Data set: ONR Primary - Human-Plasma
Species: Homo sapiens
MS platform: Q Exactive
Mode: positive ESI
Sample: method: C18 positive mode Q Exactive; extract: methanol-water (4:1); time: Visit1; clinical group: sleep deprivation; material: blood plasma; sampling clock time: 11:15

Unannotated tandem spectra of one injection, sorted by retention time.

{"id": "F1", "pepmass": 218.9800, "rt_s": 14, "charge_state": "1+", "moz": [62.9821, 82.9450, 86.9930, 90.9766, 159.0505, 177.0609, 202.0562], "height": [16, 41, 10, 10, 100, 57, 6]}

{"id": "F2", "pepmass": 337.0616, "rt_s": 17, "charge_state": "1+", "moz": [61.9742, 62.9820, 72.0810, 80.9479, 82.9450, 96.9216, 98.9189, 132.0031, 134.0187, 138.0524, 140.0681, 146.0187, 160.0342, 162.0503, 164.0293, 174.0131, 175.0452, 178.0086, 182.0426, 189.0606, 203.0397, 203.0763, 204.0242, 217.0560, 221.0527, 221.0872, 233.0507, 235.0664, 247.0662, 261.0448, 265.0648, 279.0560, 293.0710, 337.0613], "height": [1, 4, 2, 6, 2, 1, 1, 18, 1, 8, 1, 7, 4, 2, 5, 1, 9, 6, 2, 2, 1, 16, 30, 7, 2, 6, 6, 2, 8, 4, 2, 17, 1, 100]}

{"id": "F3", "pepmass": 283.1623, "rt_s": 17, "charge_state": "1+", "moz": [140.0681, 166.0838, 167.0873, 283.1624], "height": [53, 100, 4, 11]}

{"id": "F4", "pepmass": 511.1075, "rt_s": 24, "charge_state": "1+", "moz": [199.0753, 225.0547, 243.0643, 261.0762, 269.0428, 287.0546, 305.0650, 331.0445, 332.0473, 349.0563], "height": [8, 17, 22, 5, 8, 51, 17, 100, 4, 8]}

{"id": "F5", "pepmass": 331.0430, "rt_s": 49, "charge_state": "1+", "moz": [56.9652, 72.9599, 125.1078, 128.0018, 130.0178, 142.0177, 144.0332, 160.0290, 164.0223, 172.0290, 199.0379, 199.0753, 201.0547, 213.0533, 217.0865, 225.0550, 243.0655, 251.0333, 261.0747, 269.0446, 287.0545, 305.0636, 331.0475], "height": [34, 4, 5, 6, 7, 8, 6, 7, 7, 4, 5, 22, 7, 4, 7, 60, 78, 5, 9, 41, 100, 40, 43]}

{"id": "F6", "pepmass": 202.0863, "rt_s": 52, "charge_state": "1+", "moz": [156.0805, 157.0755, 184.0756, 185.0797, 202.0860], "height": [16, 5, 100, 3, 38]}

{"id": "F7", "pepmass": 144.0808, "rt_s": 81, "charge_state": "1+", "moz": [84.9598, 97.0077, 102.9702, 120.0235, 120.9808, 122.0192, 144.0808], "height": [100, 10, 24, 12, 12, 73, 18]}

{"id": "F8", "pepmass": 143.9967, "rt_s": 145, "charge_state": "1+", "moz": [84.9597, 97.0075, 102.9702, 120.0235, 120.9809, 121.9663, 122.0191], "height": [100, 24, 25, 60, 11, 4, 68]}

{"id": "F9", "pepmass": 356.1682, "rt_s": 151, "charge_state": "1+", "moz": [90.9767, 215.8508, 264.3296, 273.0120, 352.0657, 356.1699], "height": [4, 5, 5, 5, 5, 100]}

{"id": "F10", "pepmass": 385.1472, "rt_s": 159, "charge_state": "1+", "moz": [60.0755, 170.8119, 212.8584, 220.1331, 261.1014, 338.6508, 378.7295, 385.1475], "height": [4, 5, 5, 32, 6, 6, 6, 100]}

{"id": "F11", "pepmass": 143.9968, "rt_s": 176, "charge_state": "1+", "moz": [78.9971, 79.0180, 84.9597, 88.0230, 97.0076, 102.9702, 120.0235, 120.9810, 121.9660, 122.0191], "height": [5, 16, 100, 10, 32, 30, 62, 13, 5, 87]}

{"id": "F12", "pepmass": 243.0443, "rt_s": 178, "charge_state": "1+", "moz": [56.9651, 91.0541, 179.0017, 197.0120, 198.0164, 215.0226, 220.0283], "height": [4, 22, 14, 100, 4, 42, 4]}

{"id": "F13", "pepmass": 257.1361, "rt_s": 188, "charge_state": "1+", "moz": [101.9300, 130.8309, 140.0681, 257.1357], "height": [2, 2, 17, 100]}

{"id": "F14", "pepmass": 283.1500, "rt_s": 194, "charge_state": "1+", "moz": [95.0494, 110.9240, 241.0960, 261.0418, 283.1515], "height": [9, 7, 17, 35, 100]}

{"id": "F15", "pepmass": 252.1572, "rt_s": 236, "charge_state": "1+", "moz": [110.1152, 229.0737, 247.0846, 252.1569], "height": [7, 11, 13, 100]}

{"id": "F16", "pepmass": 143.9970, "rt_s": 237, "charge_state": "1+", "moz": [60.9580, 79.0181, 84.9598, 88.0231, 97.0076, 102.9703, 120.0236, 120.9809, 121.9661, 122.0192], "height": [7, 15, 87, 9, 21, 20, 37, 14, 7, 100]}

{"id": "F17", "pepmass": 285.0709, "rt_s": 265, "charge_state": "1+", "moz": [50.9641, 73.9962, 104.9358, 221.9089, 241.0811, 242.0842, 285.0703], "height": [5, 4, 5, 5, 100, 6, 47]}

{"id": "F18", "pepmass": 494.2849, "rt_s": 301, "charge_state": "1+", "moz": [69.9966, 77.0869, 114.9421, 330.2787, 370.1562, 395.1645, 494.2850], "height": [6, 5, 6, 11, 7, 6, 100]}

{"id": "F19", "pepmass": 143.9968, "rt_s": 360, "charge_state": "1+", "moz": [56.9652, 60.9580, 62.9294, 70.0129, 79.0180, 84.9597, 88.0231, 102.9699, 103.9556, 120.0238, 120.9649, 120.9807, 121.9661, 122.0193], "height": [7, 8, 16, 7, 54, 29, 37, 10, 10, 6, 9, 3, 100, 25]}

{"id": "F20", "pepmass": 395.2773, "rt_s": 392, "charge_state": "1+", "moz": [55.0066, 58.0810, 71.0260, 80.9481, 107.9394, 107.9476, 199.7793, 325.9111, 326.3269, 353.9387, 395.2781], "height": [6, 6, 6, 11, 6, 8, 7, 7, 7, 7, 100]}

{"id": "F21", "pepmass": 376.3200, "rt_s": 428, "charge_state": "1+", "moz": [51.9285, 57.0703, 81.0902, 376.3198], "height": [4, 7, 6, 100]}

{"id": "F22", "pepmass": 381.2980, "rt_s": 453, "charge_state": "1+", "moz": [69.0888, 71.0289, 129.0479, 145.0420], "height": [55, 84, 100, 82]}

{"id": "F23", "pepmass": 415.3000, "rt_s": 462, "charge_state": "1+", "moz": [104.9994, 119.0856, 354.7767, 376.3188, 377.3225, 378.3270, 405.8693], "height": [4, 8, 4, 100, 64, 15, 4]}

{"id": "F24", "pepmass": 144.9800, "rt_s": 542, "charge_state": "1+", "moz": [62.9294, 103.9556, 120.9649, 121.9661, 144.9820], "height": [20, 11, 5, 100, 4]}

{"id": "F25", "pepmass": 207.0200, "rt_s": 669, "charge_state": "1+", "moz": [115.9640, 133.9745, 156.9911, 165.9913, 184.0019], "height": [100, 37, 3, 6, 10]}

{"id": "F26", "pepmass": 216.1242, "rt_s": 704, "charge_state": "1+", "moz": [57.0472, 107.0607, 134.0711, 135.0554, 148.0868, 174.1027, 175.0981, 176.0812, 199.0984, 216.1261], "height": [2, 3, 25, 2, 19, 8, 24, 4, 4, 100]}

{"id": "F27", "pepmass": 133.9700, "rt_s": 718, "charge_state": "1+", "moz": [64.9275, 74.9378, 89.0020, 90.0006, 91.0005, 92.9001, 92.9047, 92.9487, 93.0447, 99.0059, 100.0057, 104.1272, 115.9640, 116.9719, 119.9571, 123.9642], "height": [14, 78, 17, 100, 36, 56, 24, 37, 10, 69, 15, 9, 44, 38, 32, 18]}

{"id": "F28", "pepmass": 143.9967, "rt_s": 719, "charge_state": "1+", "moz": [56.9652, 60.9580, 61.9282, 62.9294, 70.0128, 79.0180, 84.9597, 88.0231, 97.0076, 102.9701, 103.9555, 116.9718, 120.0236, 120.9648, 120.9804, 121.9660, 122.0191], "height": [11, 9, 4, 18, 14, 92, 64, 55, 5, 14, 9, 4, 6, 22, 8, 100, 24]}

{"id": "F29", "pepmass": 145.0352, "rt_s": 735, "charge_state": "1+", "moz": [62.9294, 84.9597, 97.0076, 102.9705, 121.9661, 122.0191], "height": [6, 16, 11, 4, 33, 100]}
